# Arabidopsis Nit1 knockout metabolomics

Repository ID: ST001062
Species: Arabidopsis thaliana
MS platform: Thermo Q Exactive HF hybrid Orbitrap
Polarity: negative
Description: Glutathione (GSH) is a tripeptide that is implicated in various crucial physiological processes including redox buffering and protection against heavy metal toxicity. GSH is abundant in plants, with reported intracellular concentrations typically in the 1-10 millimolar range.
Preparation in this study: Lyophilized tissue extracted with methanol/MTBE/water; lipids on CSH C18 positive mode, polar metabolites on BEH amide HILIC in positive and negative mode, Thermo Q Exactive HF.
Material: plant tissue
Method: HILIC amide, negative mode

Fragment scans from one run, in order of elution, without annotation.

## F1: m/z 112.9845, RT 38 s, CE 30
strong (>30%): 53.2175 53.6181 54.1338 82.1091 82.4370 83.0503 94.2382

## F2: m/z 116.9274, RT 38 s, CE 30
strong (>30%): 116.9274
medium (5-30%): 99.9247
weak (<5%): 73.0281

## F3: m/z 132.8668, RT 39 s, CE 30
strong (>30%): 132.8669
medium (5-30%): 71.0127 115.0029
weak (<5%): 55.0653

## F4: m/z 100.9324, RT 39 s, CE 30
strong (>30%): 100.9324
weak (<5%): 78.9850 79.9011

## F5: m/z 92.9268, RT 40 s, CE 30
strong (>30%): 92.9268
medium (5-30%): 60.0461 64.3963 85.9558

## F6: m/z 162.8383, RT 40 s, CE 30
strong (>30%): 162.8383
medium (5-30%): 61.9870
weak (<5%): 116.9196 118.9233

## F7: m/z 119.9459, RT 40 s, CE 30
strong (>30%): 61.9870
weak (<5%): 89.0054 116.9276

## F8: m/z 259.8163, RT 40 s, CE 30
strong (>30%): 221.8421 223.8394
medium (5-30%): 259.8159
weak (<5%): 187.2023 194.7785 221.8674

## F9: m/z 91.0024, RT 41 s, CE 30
strong (>30%): 58.7836 60.3173 67.0131 68.5425

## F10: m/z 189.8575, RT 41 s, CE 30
strong (>30%): 143.8643 161.8750
medium (5-30%): 61.9871 189.8575
weak (<5%): 52.0259 101.9504 144.8719

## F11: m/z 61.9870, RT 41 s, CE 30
strong (>30%): 61.9870

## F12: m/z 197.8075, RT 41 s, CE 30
strong (>30%): 160.8413 162.8383 197.8075
weak (<5%): 61.9870 123.9012 141.9119 153.8989
